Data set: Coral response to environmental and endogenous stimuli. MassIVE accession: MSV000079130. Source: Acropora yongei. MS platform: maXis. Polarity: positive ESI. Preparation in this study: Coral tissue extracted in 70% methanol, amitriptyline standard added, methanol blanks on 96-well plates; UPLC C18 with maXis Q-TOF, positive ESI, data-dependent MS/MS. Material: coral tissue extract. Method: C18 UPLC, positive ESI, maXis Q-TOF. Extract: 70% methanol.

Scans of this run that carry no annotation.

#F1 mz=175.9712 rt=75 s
85.889 ... 17
89.953 ... 21
96.938 ... 12
100.952 ... 17
116.931 ... 39
116.986 ... 15
120.944 ... 12
121.941 ... 14
122.949 ... 32
125.976 ... 15
131.089 ... 14
134.942 ... 37
138.951 ... 64
139.949 ... 13
140.951 ... 35
149.010 ... 15
150.955 ... 12
152.950 ... 19
156.963 ... 100
157.960 ... 17
158.965 ... 23
175.970 ... 39

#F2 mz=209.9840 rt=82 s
88.953 ... 68
97.960 ... 23
102.960 ... 22
106.963 ... 53
115.968 ... 30
116.932 ... 22
120.954 ... 34
122.948 ... 33
124.975 ... 54
133.979 ... 100
136.942 ... 16
137.944 ... 17
140.960 ... 43
145.958 ... 25
146.950 ... 19
152.950 ... 23
156.963 ... 18
162.959 ... 17
168.923 ... 36
168.974 ... 19
172.966 ... 32
176.978 ... 34

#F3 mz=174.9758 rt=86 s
92.901 ... 15
115.972 ... 18
116.935 ... 16
117.935 ... 18
118.931 ... 19
120.939 ... 16
122.951 ... 51
124.974 ... 31
128.058 ... 22
133.978 ... 36
135.980 ... 15
136.938 ... 15
138.950 ... 99
139.936 ... 23
139.952 ... 17
140.956 ... 28
150.948 ... 17
153.968 ... 18
156.962 ... 100
157.962 ... 26
158.968 ... 25
168.966 ... 20

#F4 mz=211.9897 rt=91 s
88.958 ... 15
97.957 ... 26
106.963 ... 46
115.969 ... 27
119.937 ... 15
122.951 ... 28
124.973 ... 45
126.972 ... 16
133.979 ... 100
134.939 ... 19
136.948 ... 16
137.939 ... 17
138.964 ... 24
142.983 ... 75
155.960 ... 17
158.969 ... 19
163.963 ... 42
168.970 ... 17
180.921 ... 17
186.986 ... 15
194.908 ... 29
198.922 ... 17

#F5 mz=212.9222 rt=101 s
88.954 ... 17
96.928 ... 21
97.958 ... 59
98.959 ... 18
106.963 ... 46
107.961 ... 32
112.955 ... 17
115.969 ... 65
116.933 ... 26
118.982 ... 20
124.973 ... 70
133.979 ... 100
142.982 ... 52
145.949 ... 18
152.952 ... 29
158.969 ... 18
163.962 ... 29
165.955 ... 17
173.967 ... 22
174.974 ... 20
183.914 ... 17
194.907 ... 20

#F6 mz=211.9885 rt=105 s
97.960 ... 28
106.964 ... 51
115.969 ... 54
116.933 ... 15
116.969 ... 14
123.983 ... 17
124.974 ... 61
125.038 ... 14
133.980 ... 100
134.939 ... 22
136.948 ... 17
140.960 ... 18
142.985 ... 54
143.982 ... 16
152.953 ... 14
158.968 ... 16
163.958 ... 16
168.953 ... 19
172.973 ... 14
194.909 ... 16
195.918 ... 14
196.920 ... 18

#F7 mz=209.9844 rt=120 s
88.954 ... 17
97.958 ... 42
106.961 ... 35
115.970 ... 31
116.935 ... 32
120.948 ... 16
122.950 ... 34
124.972 ... 24
132.939 ... 16
133.980 ... 100
134.938 ... 14
136.948 ... 17
140.960 ... 34
142.985 ... 60
154.950 ... 15
168.922 ... 17
168.963 ... 15
176.920 ... 30
176.980 ... 16
184.975 ... 14
204.952 ... 16
204.971 ... 17

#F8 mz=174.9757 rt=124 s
88.954 ... 36
97.955 ... 16
116.930 ... 27
118.921 ... 15
120.938 ... 25
122.950 ... 16
125.972 ... 17
126.950 ... 17
133.975 ... 16
134.938 ... 39
136.934 ... 14
138.951 ... 100
140.958 ... 35
142.985 ... 16
148.947 ... 25
150.953 ... 15
152.946 ... 16
154.955 ... 18
156.963 ... 61
158.967 ... 23
172.968 ... 18
174.974 ... 74

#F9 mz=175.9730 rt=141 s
116.932 ... 29
116.971 ... 14
117.933 ... 13
118.921 ... 13
120.944 ... 28
121.941 ... 11
122.948 ... 18
122.996 ... 5
126.934 ... 14
134.940 ... 27
138.951 ... 100
139.949 ... 13
140.874 ... 7
140.961 ... 63
148.945 ... 10
150.955 ... 15
156.963 ... 34
157.966 ... 15
158.969 ... 29
159.027 ... 8
159.955 ... 13
175.970 ... 14

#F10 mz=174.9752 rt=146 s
80.965 ... 14
97.959 ... 12
98.961 ... 13
106.959 ... 12
115.966 ... 16
116.931 ... 41
119.948 ... 16
120.952 ... 15
122.951 ... 48
131.979 ... 12
134.941 ... 14
138.951 ... 59
139.950 ... 16
140.957 ... 12
150.956 ... 13
152.953 ... 16
155.972 ... 13
156.961 ... 100
158.968 ... 31
161.957 ... 13
168.964 ... 11
174.973 ... 41

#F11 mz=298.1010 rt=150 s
109.101 ... 25
115.968 ... 15
133.100 ... 14
134.943 ... 25
136.061 ... 100
137.064 ... 15
153.053 ... 13
158.927 ... 14
165.907 ... 15
194.905 ... 18
196.939 ... 14
199.062 ... 13
230.906 ... 15
232.870 ... 14
232.925 ... 13
248.940 ... 19
258.904 ... 14
260.886 ... 13
269.919 ... 19
278.903 ... 22
283.922 ... 15
284.828 ... 15

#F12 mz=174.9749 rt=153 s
88.952 ... 15
100.932 ... 14
115.965 ... 21
116.930 ... 14
118.925 ... 15
120.943 ... 44
122.951 ... 33
124.922 ... 15
124.971 ... 19
134.942 ... 41
138.953 ... 100
139.950 ... 18
140.955 ... 34
148.944 ... 15
152.957 ... 19
154.950 ... 18
156.961 ... 89
158.970 ... 38
161.049 ... 16
163.967 ... 21
164.978 ... 17
174.975 ... 70

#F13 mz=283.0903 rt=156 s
115.089 ... 9
136.061 ... 100
137.066 ... 8
177.911 ... 8
180.982 ... 8
182.880 ... 8
196.995 ... 10
197.043 ... 14
200.951 ... 12
202.896 ... 9
205.074 ... 8
216.889 ... 7
224.903 ... 9
224.972 ... 8
231.928 ... 8
232.913 ... 8
242.918 ... 15
244.919 ... 13
267.913 ... 10
269.927 ... 8
270.895 ... 8
280.945 ... 8

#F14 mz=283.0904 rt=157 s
88.952 ... 10
103.077 ... 7
136.062 ... 100
137.068 ... 16
148.993 ... 8
160.915 ... 11
183.912 ... 7
212.917 ... 8
213.922 ... 8
214.914 ... 7
215.890 ... 9
216.914 ... 11
224.939 ... 10
226.915 ... 13
231.896 ... 8
232.964 ... 7
239.932 ... 7
249.902 ... 9
261.901 ... 9
268.927 ... 8
269.919 ... 17
271.013 ... 8

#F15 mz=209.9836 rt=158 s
97.955 ... 26
106.962 ... 22
115.970 ... 46
124.972 ... 28
128.044 ... 29
133.978 ... 60
133.999 ... 20
141.965 ... 21
142.984 ... 100
154.955 ... 34
156.963 ... 24
157.128 ... 28
158.007 ... 24
158.971 ... 51
164.968 ... 25
175.959 ... 21
176.978 ... 21
178.918 ... 31
178.942 ... 22
184.972 ... 26
195.955 ... 24
203.955 ... 21

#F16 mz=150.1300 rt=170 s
78.912 ... 7
94.064 ... 7
103.057 ... 7
104.011 ... 4
106.062 ... 6
108.080 ... 8
116.930 ... 7
118.067 ... 5
119.071 ... 12
120.079 ... 31
121.097 ... 10
122.056 ... 6
128.962 ... 7
132.084 ... 5
134.096 ... 73
134.945 ... 5
135.104 ... 100
136.106 ... 11
136.934 ... 6
140.950 ... 6
148.113 ... 6
150.127 ... 12

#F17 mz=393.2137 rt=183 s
120.081 ... 19
149.020 ... 14
169.083 ... 13
199.116 ... 13
229.195 ... 13
233.901 ... 15
249.931 ... 15
251.904 ... 17
271.843 ... 13
276.889 ... 19
279.905 ... 12
292.895 ... 14
295.196 ... 17
306.894 ... 13
318.874 ... 12
332.856 ... 14
346.367 ... 15
347.197 ... 15
354.884 ... 22
360.211 ... 13
375.884 ... 13
393.208 ... 100

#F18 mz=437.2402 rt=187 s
129.098 ... 67
188.150 ... 86
200.906 ... 69
244.920 ... 83
280.948 ... 79
281.075 ... 63
297.895 ... 83
300.865 ... 67
304.841 ... 79
305.112 ... 68
312.840 ... 64
319.112 ... 86
328.895 ... 82
337.384 ... 68
340.403 ... 81
343.373 ... 79
346.882 ... 68
359.867 ... 93
368.340 ... 70
373.288 ... 70
378.063 ... 71
435.692 ... 100

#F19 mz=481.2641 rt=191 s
110.074 ... 20
126.945 ... 10
182.993 ... 10
186.132 ... 11
190.085 ... 9
213.091 ... 10
215.135 ... 10
224.062 ... 10
224.172 ... 10
226.129 ... 10
251.894 ... 13
299.361 ... 12
299.898 ... 10
341.222 ... 10
341.355 ... 14
347.872 ... 11
371.919 ... 14
402.847 ... 11
414.223 ... 11
426.998 ... 13
476.263 ... 10
481.261 ... 100

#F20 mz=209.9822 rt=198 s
104.049 ... 17
106.965 ... 46
115.966 ... 30
124.973 ... 33
125.129 ... 16
125.938 ... 15
125.984 ... 28
133.978 ... 100
134.937 ... 24
140.960 ... 20
142.986 ... 15
143.986 ... 17
163.962 ... 21
164.929 ... 21
166.120 ... 17
168.124 ... 18
168.954 ... 19
170.948 ... 16
176.981 ... 32
185.005 ... 16
194.907 ... 31
202.956 ... 16

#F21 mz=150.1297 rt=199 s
93.072 ... 20
103.057 ... 9
103.901 ... 8
104.005 ... 9
106.067 ... 11
110.066 ... 8
115.051 ... 9
116.935 ... 11
116.971 ... 5
118.063 ... 12
120.080 ... 32
121.089 ... 11
122.093 ... 5
124.913 ... 6
134.095 ... 67
134.944 ... 23
135.104 ... 100
135.130 ... 6
135.943 ... 10
136.105 ... 19
150.130 ... 32

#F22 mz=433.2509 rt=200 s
103.053 ... 18
120.078 ... 85
130.109 ... 19
133.061 ... 21
169.135 ... 100
185.096 ... 18
189.124 ... 39
197.130 ... 36
215.118 ... 18
217.133 ... 52
218.135 ... 27
226.117 ... 23
276.895 ... 42
286.171 ... 29
294.898 ... 25
295.151 ... 20
303.872 ... 21
309.210 ... 20
325.177 ... 19
336.175 ... 20
342.886 ... 20
351.852 ... 18

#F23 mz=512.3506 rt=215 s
116.072 ... 11
143.118 ... 11
171.113 ... 100
172.114 ... 17
173.120 ... 11
185.135 ... 10
199.179 ... 9
213.184 ... 10
215.141 ... 10
225.044 ... 9
227.176 ... 17
229.154 ... 9
284.195 ... 69
285.196 ... 25
297.096 ... 9
329.845 ... 10
331.351 ... 11
362.871 ... 10
373.653 ... 9
387.376 ... 12
397.834 ... 11
466.279 ... 9

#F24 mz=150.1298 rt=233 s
78.088 ... 5
91.902 ... 8
93.072 ... 13
106.067 ... 7
107.073 ... 9
116.931 ... 28
118.067 ... 12
120.078 ... 37
121.081 ... 14
122.093 ... 10
134.097 ... 94
134.938 ... 11
135.104 ... 100
136.106 ... 13
137.146 ... 4
137.972 ... 11
150.127 ... 12

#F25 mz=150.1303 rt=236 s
91.061 ... 7
93.068 ... 5
103.051 ... 4
106.062 ... 7
107.078 ... 5
116.056 ... 8
116.929 ... 7
118.065 ... 6
119.077 ... 7
120.079 ... 20
121.089 ... 9
122.058 ... 6
133.100 ... 6
134.095 ... 57
134.950 ... 7
135.103 ... 100
135.126 ... 3
136.109 ... 12
137.102 ... 4
146.970 ... 5
148.110 ... 5
150.127 ... 6

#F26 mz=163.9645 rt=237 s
88.954 ... 29
89.948 ... 18
97.960 ... 60
106.963 ... 39
110.034 ... 21
115.968 ... 100
117.968 ... 18
118.934 ... 19
124.974 ... 80
125.975 ... 22
127.941 ... 16
133.886 ... 18
133.978 ... 93
134.943 ... 28
134.980 ... 18
136.938 ... 17
140.030 ... 17
141.946 ... 18
142.985 ... 55
146.936 ... 18
152.947 ... 17
154.955 ... 33

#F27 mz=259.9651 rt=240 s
88.954 ... 16
97.958 ... 14
101.951 ... 19
104.942 ... 15
115.966 ... 13
124.971 ... 12
138.937 ... 13
142.985 ... 28
198.917 ... 26
200.926 ... 100
201.931 ... 18
202.929 ... 13
208.920 ... 16
218.941 ... 21
234.930 ... 25
234.951 ... 14
236.946 ... 32
239.927 ... 12
242.877 ... 13
252.913 ... 14
252.957 ... 13
254.943 ... 13

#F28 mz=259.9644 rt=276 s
84.959 ... 22
101.951 ... 22
116.933 ... 18
119.960 ... 19
124.973 ... 18
133.976 ... 17
136.936 ... 18
144.001 ... 18
173.907 ... 18
191.942 ... 19
198.919 ... 28
200.927 ... 49
201.923 ... 37
209.945 ... 17
218.938 ... 64
234.938 ... 36
236.945 ... 100
238.947 ... 20
241.882 ... 18
244.913 ... 22
254.959 ... 37
256.949 ... 19

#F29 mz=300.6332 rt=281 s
95.087 ... 20
97.067 ... 19
97.993 ... 20
105.072 ... 24
107.083 ... 22
133.109 ... 21
172.122 ... 20
175.145 ... 28
204.920 ... 19
205.088 ... 19
212.070 ... 18
213.130 ... 18
235.125 ... 60
244.130 ... 100
253.136 ... 52
254.205 ... 21
257.935 ... 25

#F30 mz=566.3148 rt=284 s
95.089 ... 13
137.060 ... 25
140.011 ... 16
165.118 ... 14
173.027 ... 14
184.075 ... 45
186.084 ... 14
277.178 ... 100
278.182 ... 21
286.962 ... 15
295.203 ... 18
330.131 ... 19
351.214 ... 64
352.338 ... 18
354.856 ... 16
364.206 ... 25
386.472 ... 15
388.847 ... 13
403.308 ... 17
405.858 ... 20
409.172 ... 13
504.060 ... 16

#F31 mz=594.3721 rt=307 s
104.106 ... 28
129.067 ... 17
133.107 ... 18
227.163 ... 14
277.139 ... 12
302.884 ... 15
377.993 ... 15
406.302 ... 18
407.009 ... 15
409.832 ... 19
413.815 ... 14
414.981 ... 13
415.371 ... 24
435.206 ... 13
438.805 ... 17
458.324 ... 18
464.827 ... 15
465.132 ... 14
493.804 ... 17
560.825 ... 14
576.372 ... 18
594.366 ... 100

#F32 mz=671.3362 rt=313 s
105.105 ... 63
125.129 ... 94
179.115 ... 66
344.147 ... 74
421.129 ... 60
447.274 ... 75
471.086 ... 86
477.119 ... 88
480.751 ... 68
484.814 ... 100
500.834 ... 62
506.300 ... 71
509.279 ... 98
522.782 ... 72
526.580 ... 80
541.777 ... 66
566.788 ... 88
586.786 ... 60
587.750 ... 68
623.446 ... 65
632.728 ... 68
663.850 ... 66

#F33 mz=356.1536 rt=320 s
97.031 ... 20
131.004 ... 22
147.030 ... 51
156.036 ... 78
157.031 ... 20
158.994 ... 43
161.131 ... 20
182.032 ... 25
191.038 ... 33
194.093 ... 36
201.006 ... 20
203.021 ... 23
217.039 ... 19
219.055 ... 18
228.056 ... 50
258.921 ... 18
275.121 ... 100
277.124 ... 21
293.053 ... 40
311.060 ... 46
313.147 ... 33
331.163 ... 28

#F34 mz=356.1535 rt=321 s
112.991 ... 36
117.079 ... 22
120.024 ... 22
131.002 ... 52
147.028 ... 94
148.033 ... 21
156.037 ... 88
157.103 ... 22
158.993 ... 34
163.066 ... 23
182.035 ... 35
183.047 ... 23
191.019 ... 25
194.096 ... 61
228.053 ... 40
237.068 ... 32
261.033 ... 29
275.118 ... 100
276.124 ... 35
284.938 ... 25
293.055 ... 36
313.142 ... 29

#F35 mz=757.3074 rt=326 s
135.003 ... 10
291.044 ... 15
311.067 ... 10
321.048 ... 79
322.048 ... 14
339.061 ... 22
437.093 ... 19
453.092 ... 11
455.107 ... 100
471.697 ... 10
473.117 ... 16
551.243 ... 13
578.021 ... 9
580.771 ... 11
618.750 ... 11
647.245 ... 9
712.298 ... 20
712.769 ... 11
713.298 ... 28
714.289 ... 11
715.302 ... 10
754.494 ... 11

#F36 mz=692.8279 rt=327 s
109.104 ... 9
133.105 ... 9
259.201 ... 9
276.137 ... 9
277.216 ... 13
351.256 ... 19
356.150 ... 56
357.156 ... 100
357.659 ... 15
358.662 ... 13
366.661 ... 12
380.113 ... 8
438.192 ... 8
447.119 ... 8
500.973 ... 9
533.269 ... 10
612.291 ... 8
612.365 ... 8
612.810 ... 9
613.306 ... 12
637.147 ... 9
655.244 ... 9

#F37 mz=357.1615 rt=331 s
131.001 ... 46
133.102 ... 12
147.029 ... 25
149.012 ... 24
156.034 ... 37
158.995 ... 27
161.132 ... 21
182.031 ... 21
191.024 ... 25
195.104 ... 46
201.005 ... 14
204.106 ... 22
219.051 ... 34
228.055 ... 79
237.059 ... 19
267.121 ... 23
276.129 ... 100
293.054 ... 78
294.062 ... 14
311.064 ... 37
315.165 ... 41
348.151 ... 12

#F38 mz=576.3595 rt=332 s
104.107 ... 42
105.103 ... 13
132.107 ... 30
136.008 ... 16
184.079 ... 17
252.141 ... 13
324.341 ... 12
330.058 ... 11
352.845 ... 11
360.910 ... 15
386.225 ... 14
402.133 ... 22
404.863 ... 11
417.507 ... 13
428.065 ... 11
478.912 ... 19
480.830 ... 15
489.286 ... 13
509.247 ... 14
534.078 ... 14
574.743 ... 12
576.352 ... 100

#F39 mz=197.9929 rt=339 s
74.939 ... 18
107.047 ... 17
108.922 ... 22
116.933 ... 17
120.952 ... 22
122.948 ... 100
128.069 ... 17
138.932 ... 17
138.950 ... 70
140.957 ... 59
143.950 ... 17
150.955 ... 26
152.962 ... 19
156.965 ... 87
158.972 ... 28
164.965 ... 15
174.976 ... 33
175.970 ... 17
176.979 ... 51
180.923 ... 19
192.982 ... 16
194.995 ... 16

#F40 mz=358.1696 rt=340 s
131.002 ... 26
147.032 ... 41
156.036 ... 74
158.999 ... 21
165.041 ... 15
168.039 ... 12
170.997 ... 17
173.016 ... 9
182.030 ... 13
191.021 ... 13
191.039 ... 12
192.045 ... 12
196.113 ... 20
228.058 ... 52
237.063 ... 29
277.138 ... 100
279.134 ... 12
293.054 ... 29
311.068 ... 13
317.176 ... 22
321.055 ... 16
335.190 ... 15

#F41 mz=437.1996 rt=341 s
137.139 ... 65
156.030 ... 66
158.994 ... 74
163.063 ... 68
171.120 ... 79
186.034 ... 75
234.922 ... 69
238.910 ... 69
259.036 ... 63
275.055 ... 61
303.118 ... 99
304.052 ... 70
307.916 ... 76
313.138 ... 61
318.898 ... 68
328.379 ... 80
331.147 ... 80
335.679 ... 100
350.922 ... 68
364.925 ... 74
377.916 ... 66
435.658 ... 77

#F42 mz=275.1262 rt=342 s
97.029 ... 17
98.975 ... 13
105.069 ... 11
110.011 ... 10
112.991 ... 10
117.070 ... 11
119.086 ... 16
127.035 ... 10
131.001 ... 100
140.986 ... 14
147.028 ... 23
149.012 ... 30
156.036 ... 27
158.997 ... 13
170.954 ... 15
194.937 ... 13
198.956 ... 11
203.021 ... 13
209.037 ... 11
214.915 ... 11
227.026 ... 17
233.035 ... 15

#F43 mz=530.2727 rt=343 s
133.104 ... 60
147.114 ... 63
176.954 ... 53
229.219 ... 47
230.202 ... 64
256.977 ... 48
275.111 ... 49
285.231 ... 100
321.052 ... 48
339.101 ... 56
353.272 ... 63
359.965 ... 82
370.872 ... 64
393.858 ... 59
408.902 ... 61
417.828 ... 48
419.702 ... 66
455.868 ... 79
466.837 ... 53
481.048 ... 59
497.801 ... 72
530.280 ... 95

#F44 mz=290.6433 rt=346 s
93.070 ... 17
104.107 ... 30
112.031 ... 18
112.991 ... 38
119.025 ... 17
125.000 ... 58
135.031 ... 17
137.942 ... 17
139.028 ... 20
158.037 ... 17
166.063 ... 40
180.957 ... 43
181.023 ... 17
182.961 ... 17
183.012 ... 17
184.073 ... 100
189.052 ... 18
198.965 ... 24
202.044 ... 19
240.098 ... 81
245.136 ... 17
270.018 ... 17

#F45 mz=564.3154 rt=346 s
121.101 ... 29
133.102 ... 19
146.982 ... 74
158.997 ... 16
184.069 ... 17
229.192 ... 16
252.982 ... 16
261.000 ... 16
294.099 ... 20
303.941 ... 18
327.114 ... 20
329.118 ... 16
359.261 ... 30
360.255 ... 27
381.237 ... 58
382.243 ... 17
406.145 ... 17
420.472 ... 20
475.282 ... 20
499.183 ... 16
505.235 ... 100
506.241 ... 19

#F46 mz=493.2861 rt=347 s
91.040 ... 7
105.074 ... 11
119.083 ... 10
129.067 ... 7
133.101 ... 14
135.118 ... 7
137.092 ... 7
147.028 ... 7
171.115 ... 13
184.074 ... 39
196.022 ... 7
241.171 ... 8
332.224 ... 7
333.237 ... 10
334.242 ... 7
345.390 ... 7
369.364 ... 7
389.267 ... 19
405.259 ... 100
406.263 ... 20
407.266 ... 11
410.844 ... 7

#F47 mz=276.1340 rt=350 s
87.011 ... 31
104.107 ... 41
112.991 ... 59
118.920 ... 44
119.017 ... 29
131.002 ... 53
132.025 ... 28
134.944 ... 34
136.929 ... 46
149.035 ... 31
158.035 ... 32
163.012 ... 41
180.953 ... 36
181.024 ... 31
184.076 ... 100
192.962 ... 44
194.938 ... 42
198.965 ... 42
200.049 ... 35
209.017 ... 28
239.905 ... 30
257.019 ... 30

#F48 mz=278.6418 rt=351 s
98.974 ... 23
104.109 ... 43
112.991 ... 59
116.018 ... 25
130.022 ... 31
131.000 ... 30
135.028 ... 24
142.999 ... 25
149.008 ... 27
149.030 ... 23
156.037 ... 23
162.950 ... 37
167.040 ... 27
168.966 ... 23
169.930 ... 23
181.025 ... 40
184.075 ... 100
184.934 ... 23
194.938 ... 23
213.918 ... 26
234.132 ... 23
240.031 ... 42

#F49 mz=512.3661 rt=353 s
104.107 ... 100
119.083 ... 34
121.099 ... 37
123.118 ... 20
133.102 ... 26
135.113 ... 32
145.100 ... 32
149.131 ... 34
159.116 ... 31
161.130 ... 40
163.079 ... 22
163.149 ... 20
168.098 ... 19
171.116 ... 42
172.127 ... 22
173.132 ... 42
175.108 ... 20
175.150 ... 28
178.108 ... 25
187.111 ... 22
241.194 ... 24
259.205 ... 54

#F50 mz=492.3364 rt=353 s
107.088 ... 13
119.088 ... 11
121.103 ... 15
133.102 ... 14
147.117 ... 13
148.111 ... 12
162.987 ... 11
184.073 ... 21
222.080 ... 15
222.899 ... 13
261.022 ... 13
301.172 ... 15
371.843 ... 12
373.307 ... 17
389.267 ... 54
396.922 ... 13
403.111 ... 14
403.439 ... 13
405.261 ... 100
406.266 ... 35
419.331 ... 13
433.257 ... 13

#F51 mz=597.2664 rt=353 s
131.007 ... 18
135.003 ... 17
158.997 ... 52
177.006 ... 27
185.010 ... 16
197.007 ... 17
215.023 ... 19
263.055 ... 20
275.040 ... 45
276.054 ... 24
293.055 ... 80
293.084 ... 17
295.096 ... 16
311.069 ... 31
315.163 ... 100
333.168 ... 23
375.176 ... 25
394.175 ... 17
463.811 ... 21
536.289 ... 21
551.249 ... 28
552.256 ... 24

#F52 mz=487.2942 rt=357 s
107.967 ... 10
119.099 ... 10
162.026 ... 11
203.043 ... 10
222.905 ... 10
269.100 ... 10
274.890 ... 11
279.073 ... 11
302.978 ... 13
315.938 ... 10
334.870 ... 11
342.887 ... 10
346.163 ... 21
350.044 ... 11
350.088 ... 10
357.162 ... 11
357.211 ... 10
359.879 ... 14
373.876 ... 11
424.810 ... 12
425.068 ... 10
487.288 ... 100

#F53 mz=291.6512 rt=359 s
94.075 ... 10
104.107 ... 15
104.999 ... 19
112.968 ... 11
112.991 ... 18
125.000 ... 21
158.040 ... 11
162.946 ... 33
166.061 ... 26
171.035 ... 10
180.955 ... 16
181.029 ... 12
184.071 ... 100
185.075 ... 13
187.078 ... 11
192.961 ... 25
210.965 ... 16
211.093 ... 10
228.048 ... 11
230.003 ... 10
240.100 ... 39
242.904 ... 14

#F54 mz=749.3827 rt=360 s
104.106 ... 100
135.001 ... 44
288.028 ... 53
314.990 ... 52
364.025 ... 53
364.937 ... 60
366.013 ... 39
367.035 ... 43
376.185 ... 35
556.638 ... 53
573.494 ... 55
587.341 ... 65
590.297 ... 39
625.745 ... 36
628.800 ... 84
634.302 ... 37
645.625 ... 54
646.764 ... 40
649.520 ... 41
664.015 ... 38
710.698 ... 38
730.282 ... 57

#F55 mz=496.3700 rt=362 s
144.102 ... 9
200.125 ... 3
220.144 ... 4
236.149 ... 100
237.153 ... 5
238.157 ... 6
315.121 ... 3
356.372 ... 3
359.859 ... 3
365.126 ... 3
377.003 ... 3
403.023 ... 4
405.861 ... 4
414.377 ... 4
440.486 ... 3
465.196 ... 3
478.352 ... 15
479.356 ... 5
491.802 ... 3
496.363 ... 29

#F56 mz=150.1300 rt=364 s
84.958 ... 4
91.053 ... 3
92.053 ... 3
94.063 ... 4
105.058 ... 4
106.065 ... 4
106.081 ... 4
106.894 ... 4
107.071 ... 9
117.072 ... 4
118.068 ... 4
119.074 ... 6
120.081 ... 23
121.085 ... 3
122.095 ... 4
133.941 ... 3
134.096 ... 75
134.940 ... 5
135.104 ... 100
136.109 ... 13
136.941 ... 4
150.128 ... 8

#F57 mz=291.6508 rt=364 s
104.107 ... 52
105.071 ... 18
107.053 ... 21
112.991 ... 100
125.002 ... 32
130.025 ... 21
136.930 ... 32
139.032 ... 22
162.946 ... 31
164.939 ... 19
167.049 ... 25
168.935 ... 20
181.026 ... 36
184.028 ... 20
184.072 ... 80
186.926 ... 19
192.959 ... 45
240.029 ... 36
240.097 ... 20
254.991 ... 33
269.927 ... 19
290.132 ... 30

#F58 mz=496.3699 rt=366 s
91.038 ... 6
97.028 ... 5
100.113 ... 6
124.999 ... 7
144.104 ... 11
145.053 ... 7
184.074 ... 83
185.075 ... 5
236.148 ... 100
236.251 ... 8
237.157 ... 13
238.156 ... 5
313.275 ... 5
348.865 ... 6
357.061 ... 6
375.298 ... 7
412.832 ... 5
463.305 ... 8
478.358 ... 14
479.348 ... 8
480.364 ... 5
496.362 ... 63

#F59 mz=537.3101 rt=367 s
93.076 ... 11
104.106 ... 13
135.059 ... 10
147.120 ... 11
175.143 ... 9
194.929 ... 10
239.129 ... 10
314.253 ... 9
351.207 ... 9
352.914 ... 10
353.845 ... 10
361.096 ... 9
376.815 ... 12
403.236 ... 14
416.996 ... 9
447.259 ... 11
471.793 ... 12
475.824 ... 11
475.961 ... 16
534.273 ... 10
535.369 ... 12
537.304 ... 100

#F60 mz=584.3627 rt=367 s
107.094 ... 12
127.004 ... 11
146.983 ... 10
171.035 ... 12
183.075 ... 11
240.102 ... 13
260.082 ... 10
296.117 ... 11
346.838 ... 13
360.862 ... 12
368.203 ... 12
387.291 ... 18
391.182 ... 10
396.178 ... 11
416.841 ... 13
421.062 ... 12
482.255 ... 17
513.307 ... 11
521.779 ... 10
525.283 ... 100
526.281 ... 25
565.341 ... 11

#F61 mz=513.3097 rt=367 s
146.982 ... 10
159.118 ... 8
177.127 ... 7
184.070 ... 9
203.051 ... 10
228.076 ... 8
233.223 ... 8
242.955 ... 10
247.111 ... 7
259.085 ... 9
337.206 ... 6
343.053 ... 8
349.047 ... 7
363.195 ... 6
363.843 ... 9
375.183 ... 7
395.342 ... 7
419.890 ... 8
425.328 ... 10
450.823 ... 9
490.781 ... 6
513.304 ... 100

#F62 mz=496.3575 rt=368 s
102.090 ... 6
121.099 ... 7
125.001 ... 11
130.928 ... 6
136.932 ... 7
144.070 ... 7
144.096 ... 7
162.107 ... 7
184.072 ... 100
185.074 ... 18
186.084 ... 7
236.150 ... 12
237.152 ... 8
292.913 ... 7
293.875 ... 7
305.130 ... 7
320.996 ... 7
330.917 ... 8
354.868 ... 6
400.475 ... 8
407.280 ... 7
481.373 ... 7

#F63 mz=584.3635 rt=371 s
104.110 ... 3
127.073 ... 3
273.091 ... 4
300.671 ... 6
305.150 ... 3
360.883 ... 3
367.191 ... 7
368.192 ... 4
369.204 ... 7
425.260 ... 11
481.256 ... 18
482.253 ... 7
525.280 ... 100
526.283 ... 39
527.291 ... 5
544.363 ... 7
545.360 ... 6
562.375 ... 4
564.397 ... 3
